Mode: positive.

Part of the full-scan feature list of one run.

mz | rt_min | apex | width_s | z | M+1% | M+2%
625.935 | 16.13 | 2.5e1 | 5 | - | - | -
598.625 | 16.13 | 2.0e1 | 9 | - | - | -
562.542 | 16.13 | 4.5e1 | 3 | - | - | -
649.644 | 16.13 | 3.0e1 | 8 | - | - | -
555.576 | 16.13 | 2.5e1 | 4 | - | - | -
665.433 | 16.13 | 2.3e1 | 3 | - | - | -
587.538 | 16.13 | 2.2e1 | 3 | - | - | -
622.635 | 16.14 | 5.9e1 | 23 | - | - | -
590.580 | 16.14 | 5.4e1 | 3 | - | - | -
560.526 | 16.14 | 3.9e1 | 11 | - | - | -
563.540 | 16.14 | 3.3e1 | 17 | - | - | -
498.509 | 16.14 | 2.4e1 | 11 | - | - | -
103.958 | 16.14 | 2.2e1 | 16 | - | - | -
618.426 | 16.14 | 1.8e1 | 3 | - | - | -
136.026 | 16.14 | 1.8e1 | 9 | - | - | -
606.394 | 16.15 | 6.5e1 | 3 | - | - | -
616.588 | 16.15 | 4.8e1 | 3 | 1 | 57 | -
526.534 | 16.15 | 4.1e1 | 8 | - | - | -
600.564 | 16.15 | 3.0e1 | 8 | - | - | -
582.594 | 16.16 | 5.2e1 | 3 | - | - | -
536.522 | 16.16 | 4.1e1 | 17 | - | - | -
565.559 | 16.16 | 3.5e1 | 12 | - | - | -
603.915 | 16.16 | 3.3e1 | 4 | 2 | 79 | -
688.674 | 16.16 | 3.2e1 | 11 | - | - | -
692.708 | 16.16 | 2.5e1 | 4 | - | - | -
601.550 | 16.16 | 2.0e1 | 9 | - | - | -
597.625 | 16.16 | 1.8e1 | 5 | - | - | -
532.489 | 16.16 | 1.7e1 | 5 | - | - | -
576.550 | 16.17 | 5.4e1 | 10 | - | - | -
602.574 | 16.17 | 3.8e1 | 3 | - | - | -
633.607 | 16.17 | 3.2e1 | 4 | - | - | -
313.244 | 16.17 | 2.3e1 | 5 | - | - | -
525.516 | 16.17 | 2.1e1 | 9 | - | - | -
445.329 | 16.17 | 1.6e1 | 4 | - | - | -
604.593 | 16.18 | 6.0e1 | 4 | - | - | -
599.429 | 16.18 | 5.6e1 | 8 | - | - | -
600.424 | 16.18 | 5.3e1 | 6 | - | - | -
550.544 | 16.18 | 5.1e1 | 8 | - | - | -
512.530 | 16.18 | 2.9e1 | 5 | - | - | -
588.916 | 16.18 | 1.8e1 | 4 | - | - | -
601.440 | 16.19 | 5.0e1 | 8 | - | - | -
599.416 | 16.19 | 4.9e1 | 8 | - | - | -
672.640 | 16.19 | 4.8e1 | 5 | - | - | -
250.183 | 16.19 | 4.1e1 | 5 | - | - | -
607.597 | 16.19 | 3.9e1 | 10 | - | - | -
182.971 | 16.19 | 3.3e1 | 10 | - | - | -
243.891 | 16.19 | 2.6e1 | 5 | - | - | -
623.634 | 16.19 | 2.5e1 | 2 | - | - | -
500.511 | 16.19 | 1.9e1 | 5 | - | - | -
311.320 | 16.19 | 5.3e1 | 4 | - | - | -
584.389 | 16.19 | 4.8e1 | 3 | 2 | 72 | -
605.596 | 16.19 | 4.5e1 | 5 | - | - | -
581.908 | 16.19 | 4.3e1 | 5 | - | - | -
579.565 | 16.19 | 4.1e1 | 10 | - | - | -
551.538 | 16.19 | 3.4e1 | 12 | - | - | -
358.309 | 16.19 | 3.0e1 | 3 | - | - | -
141.989 | 16.19 | 2.7e1 | 12 | - | - | -
533.486 | 16.19 | 2.2e1 | 6 | - | - | -
592.586 | 16.20 | 6.9e1 | 8 | - | - | -
648.654 | 16.20 | 4.9e1 | 7 | 1 | 43 | -
624.652 | 16.20 | 3.8e1 | 2 | - | - | -
141.001 | 16.20 | 3.6e1 | 6 | - | - | -
658.624 | 16.20 | 3.4e1 | 4 | - | - | -
535.501 | 16.20 | 3.0e1 | 8 | - | - | -
608.618 | 16.21 | 6.6e1 | 21 | - | - | -
568.586 | 16.21 | 6.5e1 | 60 | - | - | -
650.663 | 16.21 | 3.6e1 | 3 | - | - | -
534.510 | 16.21 | 3.1e1 | 10 | - | - | -
586.538 | 16.21 | 2.8e1 | 8 | - | - | -
629.571 | 16.21 | 2.5e1 | 3 | - | - | -
651.654 | 16.21 | 2.2e1 | 3 | - | - | -
556.455 | 16.21 | 1.7e1 | 6 | - | - | -
559.894 | 16.22 | 5.6e1 | 4 | - | - | -
610.629 | 16.22 | 4.2e1 | 34 | - | - | -
678.698 | 16.22 | 3.5e1 | 3 | - | - | -
595.610 | 16.22 | 2.9e1 | 3 | - | - | -
541.547 | 16.22 | 2.6e1 | 8 | - | - | -
684.654 | 16.22 | 2.2e1 | 3 | - | - | -
574.529 | 16.23 | 4.0e1 | 6 | - | - | -
406.337 | 16.23 | 3.8e1 | 5 | - | - | -
557.431 | 16.23 | 3.3e1 | 4 | - | - | -
496.485 | 16.23 | 2.9e1 | 7 | - | - | -
508.495 | 16.23 | 2.6e1 | 9 | 1 | 54 | -
523.511 | 16.23 | 2.4e1 | 6 | - | - | -
632.614 | 16.24 | 5.1e1 | 9 | - | - | -
541.365 | 16.24 | 3.2e1 | 4 | - | - | -
512.515 | 16.24 | 2.8e1 | 4 | - | - | -
659.642 | 16.24 | 2.3e1 | 10 | - | - | -
673.655 | 16.24 | 1.8e1 | 6 | - | - | -
578.577 | 16.24 | 7.0e1 | 4 | - | - | -
622.624 | 16.24 | 5.3e1 | 5 | - | - | -
537.880 | 16.24 | 5.3e1 | 5 | 2 | 68 | -
143.967 | 16.24 | 4.0e1 | 5 | - | - | -
676.678 | 16.24 | 3.5e1 | 18 | 1 | 57 | -
544.884 | 16.24 | 2.7e1 | 4 | - | - | -
529.403 | 16.24 | 2.5e1 | 4 | - | - | -
494.473 | 16.24 | 2.3e1 | 5 | - | - | -
112.089 | 16.24 | 2.0e1 | 3 | - | - | -
596.619 | 16.25 | 4.7e1 | 10 | - | - | -
602.576 | 16.25 | 3.9e1 | 6 | - | - | -
589.555 | 16.25 | 3.2e1 | 4 | - | - | -
702.694 | 16.25 | 2.9e1 | 5 | - | - | -
537.525 | 16.25 | 2.8e1 | 6 | - | - | -
663.661 | 16.25 | 2.5e1 | 8 | - | - | -
575.541 | 16.25 | 2.4e1 | 7 | - | - | -
519.473 | 16.25 | 1.8e1 | 5 | - | - | -
580.587 | 16.26 | 6.8e1 | 4 | - | - | -
566.567 | 16.26 | 6.5e1 | 25 | - | - | -
636.163 | 16.26 | 2.7e1 | 3 | - | - | -
583.608 | 16.26 | 2.4e1 | 4 | - | - | -
640.592 | 16.26 | 2.2e1 | 3 | - | - | -
223.990 | 16.26 | 2.0e1 | 4 | - | - | -
667.702 | 16.26 | 1.7e1 | 4 | - | - | -
415.294 | 16.26 | 1.7e1 | 5 | - | - | -
660.638 | 16.27 | 3.5e1 | 3 | - | - | -
182.195 | 16.27 | 3.2e1 | 6 | - | - | -
657.612 | 16.27 | 1.9e1 | 3 | - | - | -
522.875 | 16.27 | 1.6e1 | 4 | - | - | -
1013.709 | 16.28 | 6.4e1 | 4 | 1 | 46 | -
636.643 | 16.28 | 5.2e1 | 18 | - | - | -
652.676 | 16.28 | 4.2e1 | 8 | - | - | -
513.390 | 16.28 | 4.0e1 | 4 | - | - | -
140.999 | 16.28 | 2.6e1 | 6 | - | - | -
686.673 | 16.28 | 2.2e1 | 4 | - | - | -
497.487 | 16.28 | 1.8e1 | 11 | - | - | -
113.019 | 16.28 | 1.5e1 | 15 | - | - | -
600.547 | 16.29 | 3.2e1 | 5 | - | - | -
611.638 | 16.29 | 2.3e1 | 5 | - | - | -
604.586 | 16.30 | 6.0e1 | 7 | - | - | -
632.621 | 16.30 | 5.1e1 | 11 | - | - | -
646.634 | 16.30 | 4.4e1 | 5 | - | - | -
540.555 | 16.30 | 3.7e1 | 13 | - | - | -
560.529 | 16.30 | 3.4e1 | 9 | - | - | -
146.986 | 16.30 | 3.3e1 | 5 | - | - | -
589.545 | 16.30 | 3.0e1 | 4 | - | - | -
628.595 | 16.30 | 2.9e1 | 5 | - | - | -
508.498 | 16.30 | 2.6e1 | 3 | - | - | -
631.615 | 16.30 | 2.5e1 | 2 | - | - | -
625.652 | 16.30 | 2.2e1 | 6 | - | - | -
559.501 | 16.30 | 2.1e1 | 6 | - | - | -
645.615 | 16.30 | 2.0e1 | 5 | - | - | -
542.570 | 16.30 | 1.8e1 | 2 | - | - | -
613.548 | 16.30 | 1.7e1 | 3 | - | - | -
554.570 | 16.30 | 5.5e1 | 25 | - | - | -
493.850 | 16.30 | 5.2e1 | 4 | 2 | 71 | -
618.606 | 16.30 | 4.8e1 | 5 | - | - | -
524.521 | 16.30 | 4.8e1 | 8 | - | - | -
603.565 | 16.30 | 3.7e1 | 6 | - | - | -
143.964 | 16.30 | 3.6e1 | 16 | - | - | -
577.541 | 16.30 | 3.4e1 | 9 | - | - | -
678.698 | 16.30 | 3.2e1 | 3 | - | - | -
401.295 | 16.30 | 3.1e1 | 28 | - | - | -
558.511 | 16.30 | 2.1e1 | 6 | - | - | -
693.695 | 16.30 | 1.9e1 | 3 | - | - | -
217.107 | 16.30 | 1.9e1 | 4 | - | - | -
494.851 | 16.30 | 1.7e1 | 3 | - | - | -
496.328 | 16.31 | 6.1e1 | 3 | 2 | 78 | -
337.336 | 16.31 | 6.1e1 | 2 | - | - | -
243.888 | 16.31 | 2.7e1 | 4 | - | - | -
569.587 | 16.31 | 2.4e1 | 7 | - | - | -
621.413 | 16.31 | 2.0e1 | 5 | - | - | -
580.584 | 16.32 | 6.3e1 | 3 | - | - | -
510.498 | 16.32 | 3.6e1 | 8 | 1 | 45 | -
621.612 | 16.32 | 3.5e1 | 4 | - | - | -
319.304 | 16.32 | 3.4e1 | 4 | - | - | -
684.646 | 16.32 | 2.3e1 | 6 | - | - | -
670.631 | 16.32 | 2.2e1 | 5 | - | - | -
550.531 | 16.33 | 4.6e1 | 4 | - | - | -
524.515 | 16.33 | 3.9e1 | 6 | - | - | -
565.559 | 16.33 | 3.7e1 | 6 | - | - | -
660.646 | 16.33 | 3.3e1 | 5 | - | - | -
534.499 | 16.33 | 3.1e1 | 5 | - | - | -
141.966 | 16.33 | 3.0e1 | 6 | - | - | -
522.497 | 16.33 | 2.9e1 | 6 | - | - | -
313.246 | 16.33 | 2.6e1 | 18 | - | - | -
494.467 | 16.33 | 2.3e1 | 4 | - | - | -
601.548 | 16.33 | 2.3e1 | 5 | - | - | -
498.502 | 16.33 | 2.2e1 | 9 | - | - | -
698.655 | 16.33 | 2.2e1 | 4 | - | - | -
665.692 | 16.33 | 2.1e1 | 11 | - | - | -
592.584 | 16.34 | 6.8e1 | 3 | - | - | -
471.838 | 16.34 | 3.9e1 | 3 | - | - | -
605.586 | 16.34 | 3.3e1 | 4 | - | - | -
666.696 | 16.34 | 2.8e1 | 5 | - | - | -
712.676 | 16.34 | 1.7e1 | 3 | - | - | -
533.378 | 16.34 | 1.6e1 | 4 | - | - | -
552.554 | 16.35 | 6.4e1 | 22 | 1 | 44 | -
474.316 | 16.35 | 6.0e1 | 4 | 2 | 51 | -
632.610 | 16.35 | 5.3e1 | 16 | 1 | 54 | -
690.685 | 16.35 | 3.5e1 | 10 | - | - | -
630.597 | 16.35 | 3.5e1 | 2 | - | - | -
429.328 | 16.35 | 2.7e1 | 9 | - | - | -
537.514 | 16.35 | 2.7e1 | 11 | - | - | -
587.529 | 16.35 | 2.6e1 | 13 | - | - | -
649.641 | 16.35 | 2.6e1 | 7 | - | - | -
704.698 | 16.35 | 2.5e1 | 3 | - | - | -
532.484 | 16.35 | 2.4e1 | 9 | - | - | -
145.960 | 16.35 | 2.0e1 | 4 | - | - | -
927.262 | 16.35 | 1.5e1 | 5 | - | - | -
664.679 | 16.35 | 4.5e1 | 7 | - | - | -
